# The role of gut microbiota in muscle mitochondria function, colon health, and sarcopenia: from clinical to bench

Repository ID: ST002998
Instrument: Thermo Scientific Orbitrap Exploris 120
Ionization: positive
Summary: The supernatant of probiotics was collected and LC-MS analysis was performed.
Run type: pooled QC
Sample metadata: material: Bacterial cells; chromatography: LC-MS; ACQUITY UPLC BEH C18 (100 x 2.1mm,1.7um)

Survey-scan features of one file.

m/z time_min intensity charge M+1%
79.6 0.58 2.5e6 - -
182.1 0.58 2.2e6 - -
667.4 0.58 2.1e6 - -
658.4 0.58 2.0e6 - -
379.7 0.58 1.9e6 - -
909.3 0.58 1.6e6 - -
851.9 0.58 1.4e6 - -
152.1 0.58 1.4e6 - -
773.2 0.58 1.3e6 - -
1079.3 0.58 1.0e6 - -
731.0 0.58 1.0e6 - -
752.0 0.58 7.3e5 - -
715.5 0.59 6.3e6 - -
140.1 0.59 5.0e6 - -
702.5 0.59 5.0e6 - -
411.2 0.59 4.7e6 - -
169.1 0.59 4.2e6 - -
716.0 0.59 4.0e6 - -
82.1 0.59 3.3e6 - -
752.5 0.59 2.6e6 - -
667.9 0.59 2.0e6 - -
631.4 0.59 1.8e6 - -
72.0 0.59 1.4e6 - -
895.6 0.59 1.1e6 - -
726.0 0.60 5.5e6 - -
703.0 0.60 4.4e6 - -
455.2 0.60 3.4e6 - -
227.1 0.60 3.2e6 - -
487.8 0.60 3.1e6 - -
774.5 0.60 2.9e6 1 70
690.0 0.60 2.9e6 - -
758.8 0.60 2.2e6 - -
724.5 0.61 6.2e6 - -
371.2 0.61 5.5e6 - -
725.0 0.61 5.3e6 - -
393.2 0.61 4.9e6 - -
416.3 0.61 4.9e6 - -
84.5 0.61 4.1e6 - -
500.3 0.61 3.6e6 - -
675.4 0.61 3.6e6 - -
689.5 0.61 3.2e6 - -
712.0 0.61 2.9e6 - -
775.0 0.61 2.1e6 - -
653.9 0.61 2.0e6 - -
732.0 0.61 1.4e6 - -
178.1 0.61 1.2e6 - -
631.9 0.61 1.2e6 - -
460.3 0.63 5.3e6 - -
544.3 0.63 5.0e6 - -
711.5 0.63 4.8e6 - -
453.2 0.63 3.2e6 - -
499.3 0.63 2.4e6 - -
675.9 0.63 2.2e6 - -
117.1 0.64 5.2e6 1 14
86.9 0.64 4.6e6 - -
819.0 0.64 3.4e6 - -
796.5 0.64 2.2e6 - -
87.1 0.64 1.8e6 - -
75.1 0.64 9.1e5 - -
733.5 0.65 5.3e6 - -
504.3 0.65 4.4e6 - -
557.0 0.65 3.4e6 - -
734.0 0.65 3.3e6 - -
698.0 0.65 3.1e6 - -
557.4 0.65 2.9e6 - -
116.1 0.65 2.0e6 - -
588.4 0.66 6.3e6 1 28
813.0 0.66 6.0e6 - -
755.5 0.66 4.9e6 1 43
756.0 0.66 4.6e6 - -
89.4 0.66 4.6e6 - -
818.5 0.66 4.0e6 1 72
497.2 0.66 3.6e6 - -
840.6 0.66 3.0e6 1 80
720.0 0.66 2.9e6 - -
798.5 0.66 2.7e6 - -
581.3 0.66 2.5e6 - -
841.1 0.66 2.3e6 - -
89.5 0.66 2.1e6 - -
92.0 0.66 2.0e6 - -
1063.2 0.66 7.8e5 - -
548.4 0.67 7.0e6 - -
541.3 0.67 6.3e6 1 26
778.0 0.67 6.0e6 - -
799.5 0.67 6.0e6 - -
91.8 0.67 5.4e6 - -
800.0 0.67 4.4e6 - -
719.5 0.67 4.3e6 - -
742.0 0.67 4.1e6 - -
820.5 0.67 3.4e6 1 80
572.4 0.67 2.7e6 - -
543.3 0.67 2.5e6 - -
820.0 0.67 2.4e6 - -
132.1 0.67 1.6e6 - -
837.1 0.67 1.5e6 - -
587.1 0.68 6.3e6 - -
571.7 0.68 5.9e6 - -
94.3 0.68 4.4e6 - -
137.1 0.68 3.9e6 - -
261.1 0.68 3.9e6 - -
